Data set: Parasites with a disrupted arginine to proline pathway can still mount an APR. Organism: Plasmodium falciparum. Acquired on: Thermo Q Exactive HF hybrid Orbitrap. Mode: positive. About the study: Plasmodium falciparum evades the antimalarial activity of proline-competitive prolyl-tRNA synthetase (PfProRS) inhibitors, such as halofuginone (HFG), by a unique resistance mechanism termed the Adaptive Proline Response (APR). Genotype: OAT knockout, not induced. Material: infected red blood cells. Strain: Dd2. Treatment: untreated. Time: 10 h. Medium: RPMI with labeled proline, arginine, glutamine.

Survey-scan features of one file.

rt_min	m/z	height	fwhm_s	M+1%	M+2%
0.48	141.000	2.9e6	1	7	3
0.48	77.038	1.1e6	2	7	-
0.48	215.089	8.9e5	1	-	-
0.49	124.087	3.6e6	1	-	-
0.49	231.116	2.6e6	1	-	-
0.49	118.065	1.4e6	2	9	-
0.49	171.149	7.2e5	9	10	-
0.49	212.074	6.7e5	2	14	24
0.49	259.147	3.9e5	2	-	-
0.49	130.159	3.9e5	7	-	-
0.49	103.131	1.8e6	2	6	-
0.49	279.093	9.9e5	73	19	-
0.49	195.088	7.3e5	2	-	-
0.50	128.143	9.9e5	1	-	-
0.51	171.185	8.1e5	2	-	-
0.52	118.123	1.4e6	3	-	-
0.52	163.133	1.0e6	5	-	-
0.53	145.170	5.9e5	15	11	-
0.53	202.236	4.7e5	8	-	-
0.53	146.154	5.5e5	12	-	-
0.55	128.143	1.6e6	3	-	-
0.55	171.185	1.4e6	3	12	-
0.55	100.112	8.9e5	4	-	-
0.55	116.107	4.1e5	9	-	-
0.55	201.232	3.7e6	8	1	1
0.55	118.123	1.6e6	2	-	-
0.55	173.201	8.9e5	4	-	-
0.57	197.173	5.5e5	1	-	-
0.57	141.000	5.0e5	2	-	-
0.58	100.112	8.4e5	4	8	-
0.58	163.133	6.5e5	2	-	-
0.59	128.143	1.2e6	4	-	-
0.59	216.085	8.9e5	12	-	-
0.59	100.076	3.7e6	1	-	-
0.59	118.065	6.5e5	1	-	-
0.60	194.154	4.2e5	3	-	-
0.60	186.222	2.1e6	1	-	-
0.60	118.123	1.4e6	6	-	-
0.61	163.133	6.8e5	6	-	-
0.61	197.173	5.3e5	4	7	-
0.62	100.076	3.7e6	2	-	-
0.62	158.027	1.2e6	1	-	-
0.63	195.088	8.8e5	6	-	-
0.63	100.112	6.2e5	2	-	-
0.63	158.027	1.3e6	3	-	-
0.63	141.000	5.0e5	1	-	-
0.64	100.076	3.8e6	3	-	-
0.64	171.149	4.8e5	15	-	-
0.65	75.100	1.0e6	9	-	-
0.68	158.027	1.2e6	2	-	-
0.68	118.065	6.2e5	4	-	-
0.68	141.000	5.3e5	4	-	-
0.69	118.123	1.1e6	6	-	-
0.69	197.173	5.5e5	5	-	-
0.70	100.076	3.7e6	3	-	-
0.70	194.154	4.6e5	16	-	-
0.71	128.143	4.7e5	2	-	-
0.71	186.221	1.5e6	1	-	-
0.73	186.222	1.5e6	2	-	-
0.74	195.088	8.4e5	1	-	-
0.74	128.143	4.6e5	3	-	-
0.75	100.076	3.7e6	2	-	-
0.75	141.000	4.8e5	3	-	-
0.75	100.112	5.4e5	3	-	-
0.75	125.090	5.2e5	3	-	-
0.76	118.123	8.7e5	2	-	-
0.77	158.027	1.5e6	3	-	-
0.77	118.065	6.1e5	4	-	-
0.77	141.000	5.9e5	3	-	-
0.78	100.076	3.4e6	2	-	-
0.78	163.133	5.5e5	3	-	-
0.78	197.173	5.1e5	3	-	-
0.78	125.090	5.1e5	2	-	-
0.78	201.232	1.0e6	1	-	-
0.78	128.143	4.5e5	2	-	-
0.78	100.076	3.7e6	2	-	-
0.78	216.085	7.5e5	4	-	-
0.79	197.173	5.4e5	2	-	-
0.81	195.088	9.9e5	3	-	-
0.81	163.133	5.1e5	5	-	-
0.81	128.143	5.1e5	3	-	-
0.82	201.232	9.7e5	5	-	-
0.82	141.000	4.6e5	3	-	-
0.82	186.222	1.3e6	3	-	-
0.82	125.090	6.0e5	3	-	-
0.82	100.112	4.8e5	27	-	-
0.84	197.173	5.0e5	4	-	-
0.86	216.085	8.3e5	6	-	-
0.86	100.076	3.6e6	3	-	-
0.86	158.027	9.9e5	2	-	-
0.87	118.123	7.9e5	2	-	-
0.87	195.088	9.3e5	3	-	-
0.88	141.000	4.0e5	1	-	-
0.88	163.133	5.0e5	1	-	-
0.88	128.143	4.0e5	2	-	-
0.89	186.221	1.1e6	1	-	-
0.90	195.088	9.9e5	1	-	-
0.90	118.065	5.7e5	2	-	-
0.90	163.133	4.6e5	2	-	-
0.90	158.027	1.2e6	1	-	-
0.90	141.000	5.1e5	8	-	-
0.92	100.076	3.7e6	3	-	-
0.92	195.088	1.1e6	3	-	-
0.92	125.091	6.4e5	1	-	-
0.92	186.222	1.2e6	4	-	-
0.92	194.154	4.4e5	7	-	-
0.94	158.027	1.1e6	3	-	-
0.95	128.143	4.2e5	5	-	-
0.96	100.076	3.4e6	1	-	-
0.96	216.085	7.4e5	1	-	-
0.97	163.133	5.4e5	5	-	-
0.98	195.088	1.1e6	2	-	-
0.98	118.065	6.1e5	4	-	-
0.99	216.085	7.5e5	3	-	-
0.99	141.000	4.5e5	2	-	-
1.00	100.075	3.5e6	2	-	-
1.01	163.133	4.2e5	1	-	-
1.02	186.221	1.0e6	2	-	-
1.02	197.173	5.5e5	5	-	-
1.02	100.076	3.8e6	2	6	-
1.03	194.154	4.8e5	1	-	-
1.04	195.088	1.2e6	3	-	-
1.04	186.222	1.1e6	3	-	-
1.04	118.123	6.3e5	3	-	-
1.05	158.027	1.5e6	7	-	-
1.05	216.085	8.8e5	4	-	-
1.05	141.000	5.3e5	2	-	-
1.05	163.133	4.7e5	3	-	-
1.06	194.154	4.1e5	1	-	-
1.07	141.000	4.6e5	3	-	-
1.08	186.221	1.1e6	1	-	-
1.08	194.154	4.3e5	1	-	-
1.08	195.088	1.2e6	3	-	-
1.08	163.133	4.3e5	1	-	-
1.09	118.123	5.4e5	1	-	-
1.09	100.076	3.5e6	1	-	-
1.10	186.222	1.0e6	2	-	-
1.10	201.232	9.7e5	24	-	-
1.10	197.173	5.9e5	6	-	-
1.10	128.143	4.3e5	2	-	-
1.10	100.076	3.8e6	3	-	-
1.10	118.123	5.7e5	6	-	-
1.10	194.154	4.8e5	4	-	-
1.11	141.000	4.6e5	1	-	-
1.11	216.085	7.4e5	1	-	-
1.12	158.027	1.2e6	2	-	-
1.13	269.034	5.2e5	12	-	-
1.13	128.143	4.1e5	3	-	-
1.14	195.088	1.2e6	2	-	-
1.14	163.133	4.3e5	3	-	-
1.14	272.969	8.4e5	17	-	-
1.16	250.987	2.6e6	10	2	-
1.16	186.222	1.0e6	3	-	-
1.16	163.133	4.5e5	1	-	-
1.16	341.103	4.2e5	6	7	-
1.16	118.123	4.5e5	1	-	-
1.17	153.077	3.8e5	5	-	-
1.17	118.123	4.3e5	2	-	-
1.18	141.000	4.5e5	2	-	-
1.19	195.088	1.3e6	1	-	-
1.19	128.143	3.9e5	7	-	-
1.21	100.076	4.0e6	2	-	-
1.21	355.063	2.8e6	7	-	-
1.21	163.133	4.6e5	3	-	-
1.21	195.088	1.2e6	2	-	-
1.21	171.149	4.8e5	21	-	-
1.21	118.123	4.3e5	2	-	-
1.21	141.000	4.2e5	2	-	-
1.22	216.085	8.5e5	21	-	-
1.22	118.065	6.2e5	6	-	-
1.22	158.027	1.2e6	3	-	-
1.23	356.066	5.9e5	7	-	-
1.23	194.154	4.9e5	4	-	-
1.24	186.221	1.0e6	5	-	-
1.25	197.173	5.2e5	1	-	-
1.25	186.222	1.0e6	1	-	-
1.26	118.065	5.5e5	2	-	-
1.26	100.076	4.0e6	2	-	-
1.26	195.088	1.3e6	1	-	-
1.26	163.133	5.2e5	3	-	-
1.26	153.077	4.2e5	5	-	-
1.27	194.154	4.9e5	2	-	-
1.27	201.232	8.1e5	5	-	-
1.29	163.133	4.7e5	3	-	-
1.29	186.222	1.1e6	2	-	-
1.29	194.154	5.0e5	2	-	-
1.30	118.065	5.6e5	3	-	-
1.30	171.149	4.5e5	4	-	-
1.30	141.000	4.2e5	5	-	-
1.31	186.221	9.9e5	2	-	-
1.31	74.096	3.6e6	2	-	-
1.32	158.027	1.1e6	2	-	-
1.35	158.027	1.2e6	2	-	-
1.35	186.221	1.1e6	2	-	-
1.35	118.065	5.7e5	3	-	-
1.36	201.232	6.0e5	3	-	-
1.36	163.133	4.6e5	5	-	-
1.37	195.088	1.4e6	5	-	-
1.37	186.221	1.1e6	3	-	-
1.37	118.065	5.1e5	2	-	-
1.37	171.149	4.9e5	1	-	-
1.38	158.027	1.2e6	3	-	-
1.38	171.149	4.5e5	2	-	-
1.39	141.000	4.7e5	3	-	-
1.40	265.003	2.9e6	2	3	-
1.40	194.154	5.2e5	3	-	-
1.41	74.096	2.2e6	1	-	-
1.43	102.128	3.8e6	3	7	-
1.43	171.149	5.1e5	4	-	-
1.44	195.088	1.4e6	2	10	-
1.44	163.133	4.9e5	5	-	-
1.45	158.027	1.1e6	4	-	-
1.45	195.088	1.4e6	2	-	-
1.45	186.222	1.1e6	4	-	-
1.45	194.154	5.4e5	3	-	-
1.45	141.000	4.6e5	3	-	-
1.46	100.076	3.8e6	2	6	-
1.47	186.222	1.1e6	1	-	-
1.47	158.027	1.2e6	4	-	-
1.47	118.065	6.1e5	6	-	-
1.49	102.128	3.3e6	4	-	-
1.49	216.085	7.2e5	2	-	-
1.49	141.000	4.4e5	1	-	-
1.49	163.133	4.4e5	2	-	-
1.50	153.077	4.9e5	15	-	-
1.50	186.221	1.1e6	2	-	-
1.51	102.128	2.6e6	1	-	-
1.52	141.000	4.2e5	3	-	-
1.53	186.221	1.1e6	1	-	-
1.53	102.128	2.7e6	4	-	-
1.54	158.027	1.1e6	1	-	-
1.54	223.988	4.1e5	28	-	-
1.55	125.090	1.7e6	5	-	-
1.55	195.088	1.4e6	7	-	-
1.55	186.222	1.1e6	3	-	-
1.55	153.077	5.2e5	9	9	-
1.55	171.149	5.0e5	5	-	-
1.56	158.027	1.3e6	2	-	-
1.56	118.065	5.7e5	7	-	-
1.56	141.000	4.7e5	3	-	-
1.56	163.133	4.6e5	6	-	-
1.56	194.154	4.8e5	7	-	-
1.58	74.096	1.2e6	1	-	-
1.58	102.128	1.8e6	1	-	-
1.59	74.096	1.2e6	4	-	-
1.59	158.027	1.1e6	3	-	-
1.60	102.128	1.8e6	2	-	-
1.62	141.000	4.3e5	2	-	-
1.63	100.075	3.2e6	6	-	-
1.64	158.027	9.3e5	2	-	-
1.65	195.088	9.2e5	13	-	-
1.65	766.654	4.1e5	4	-	-
1.67	684.201	8.6e5	5	-	-
1.67	758.220	5.8e5	3	72	48
1.68	662.572	7.7e5	4	49	-
1.68	640.588	5.8e5	4	45	10
1.68	636.555	3.2e6	5	-	-
1.68	638.571	2.6e6	5	42	-
1.68	660.555	2.1e6	5	47	-
1.68	658.539	1.4e6	5	46	16
1.68	610.183	1.2e6	4	49	29
1.68	686.570	1.1e6	5	46	7
1.68	684.554	7.3e5	4	49	62
1.68	685.201	5.4e5	4	59	30
1.69	663.453	1.8e6	5	52	13
1.69	536.165	8.2e5	5	42	23
1.69	680.478	4.9e5	4	48	13
1.71	634.539	2.5e6	5	44	-
1.71	339.288	2.5e6	6	22	-
1.71	637.558	1.4e6	5	-	-
1.71	447.346	1.0e6	4	29	7
1.71	612.555	9.7e5	5	43	10
1.71	632.524	9.3e5	5	45	-
1.71	610.539	8.7e5	4	37	-
1.71	337.273	6.2e5	6	17	-
1.71	656.524	4.5e5	5	43	-
1.71	608.524	4.4e5	4	38	-
1.71	617.512	3.9e5	6	38	-
1.72	634.649	4.5e5	4	-	-
1.73	149.023	2.1e6	2	-	-
1.74	637.304	3.4e6	4	34	7
1.74	336.325	7.0e5	4	26	-
1.74	371.315	5.6e5	4	-	-
1.75	391.283	4.0e6	4	26	3
1.75	149.023	2.3e6	2	-	-
1.75	363.252	8.3e5	4	27	-
1.75	409.183	8.0e5	5	17	-
1.76	377.228	4.0e5	4	-	-
1.77	403.305	5.9e5	4	24	-
1.77	474.312	4.5e5	5	-	-
1.78	383.330	2.3e6	5	28	-
1.78	171.138	1.5e6	5	-	-
1.78	528.426	2.5e6	6	35	-
1.78	172.115	1.7e6	7	-	-
1.78	530.441	9.1e5	5	-	-
1.78	526.410	7.8e5	6	29	-
1.78	503.413	5.0e5	7	18	-
1.79	251.046	7.5e5	4	-	-
1.80	279.158	8.2e5	5	21	-
1.80	425.304	7.5e5	4	28	-
1.80	205.086	5.1e5	4	14	-
1.80	544.421	4.5e5	6	39	-
1.81	163.075	1.7e6	4	11	-
1.81	502.410	1.6e6	7	-	-
1.81	313.143	1.2e6	4	23	-
1.81	343.153	6.2e5	3	27	-
1.81	91.054	5.4e5	6	-	-
1.81	283.263	4.0e5	5	-	-
1.82	327.077	5.2e5	3	19	-
1.82	514.410	4.9e5	7	-	-
1.82	116.053	4.5e5	5	-	-
1.82	307.226	4.3e5	5	-	-
1.82	229.143	7.8e5	7	15	-
1.82	713.654	4.4e5	3	56	-
1.82	531.407	2.1e6	4	30	6
1.82	512.300	1.5e6	4	30	-
1.82	546.285	9.4e5	4	34	8
1.82	325.237	6.9e5	4	22	-
1.82	269.247	5.6e5	5	19	-
1.82	683.607	5.0e5	4	-	-
1.82	478.316	4.2e5	4	-	-
1.82	493.388	4.2e5	7	36	-
1.82	170.096	3.9e5	4	-	-
1.83	255.231	5.3e5	5	-	-
1.83	149.060	5.0e5	7	12	-
1.84	447.383	1.5e6	4	35	-
1.84	241.216	4.3e5	5	-	-
1.85	250.987	1.6e6	3	-	-
1.86	707.605	5.1e5	3	-	-
1.86	339.289	2.3e6	3	25	-
1.86	657.592	2.1e6	4	46	13
1.86	638.571	1.6e6	3	47	-
1.86	223.988	1.5e6	4	6	-
1.86	636.555	1.2e6	3	40	-
1.86	313.273	1.1e6	3	20	-
1.86	612.555	1.1e6	3	44	-
1.86	610.539	5.7e5	3	46	-
1.86	367.335	4.6e5	5	-	-
1.86	341.304	4.4e5	3	-	-
1.86	640.588	4.3e5	3	51	-
1.87	277.128	2.1e6	1	-	-
1.87	270.279	1.5e6	4	17	-
1.87	227.200	5.1e5	6	17	-
1.87	438.227	4.0e5	4	-	-
1.87	393.285	1.2e6	5	22	-
1.89	294.154	5.7e5	5	-	-
1.89	729.649	5.3e5	3	54	-
1.89	277.128	3.5e6	2	13	-
1.89	203.091	1.3e6	4	11	-
1.89	157.049	1.0e6	4	8	-
1.89	376.259	4.2e5	5	-	-
1.90	699.602	5.4e5	5	45	-
1.90	149.096	5.1e5	9	-	-
1.90	295.203	4.4e5	3	19	-
1.91	277.128	3.1e6	3	-	-
1.91	77.956	1.2e6	2	-	-
1.91	327.007	5.0e5	4	-	-
1.91	329.004	4.6e5	4	-	-
1.91	723.600	7.9e5	3	50	14
1.91	329.149	4.7e5	4	19	-
1.92	284.294	5.2e5	4	21	-
1.92	418.279	4.1e5	8	27	-
1.93	646.612	3.8e6	3	45	-
1.93	630.617	3.6e6	3	47	7
1.93	628.602	1.4e6	3	46	-
1.93	650.644	1.4e6	4	52	13
1.93	98.984	9.8e5	4	-	-
1.93	77.957	8.5e5	2	-	-
1.93	156.138	8.1e5	3	12	-
1.93	746.676	6.9e5	3	41	13
1.93	78.068	6.7e5	3	-	-
1.93	211.109	6.4e5	3	-	-
1.93	174.149	6.1e5	3	-	-
1.93	602.587	4.9e5	3	51	-
1.93	670.611	4.2e5	3	40	-
1.93	78.068	4.0e5	4	-	-
1.93	634.612	4.0e5	3	46	-
1.93	175.403	3.8e5	4	-	-
1.93	77.956	1.4e6	2	-	-
1.93	620.597	1.2e6	3	45	-
1.93	622.613	1.0e6	3	49	11
1.93	604.603	4.5e5	3	48	-
1.95	178.086	5.7e5	4	-	-
1.95	210.112	5.5e5	4	-	-
1.95	417.336	4.0e5	4	29	-
1.96	401.341	7.4e5	3	29	-
1.96	641.260	7.1e5	3	39	-
1.96	566.550	1.2e6	3	42	-
1.97	568.566	1.3e6	3	42	6
1.97	115.075	8.0e5	8	-	-
1.97	548.540	5.2e5	3	-	-
1.97	493.218	4.5e5	3	35	-
1.97	354.284	3.8e5	4	-	-
1.98	135.080	2.4e6	1	-	-
1.98	375.154	5.4e5	3	-	-
1.98	196.170	4.0e6	9	-	-
1.98	538.519	3.3e6	3	41	-
1.98	120.089	1.4e6	1	-	-
1.98	91.054	1.0e6	1	-	-
1.99	520.508	1.9e6	3	40	8
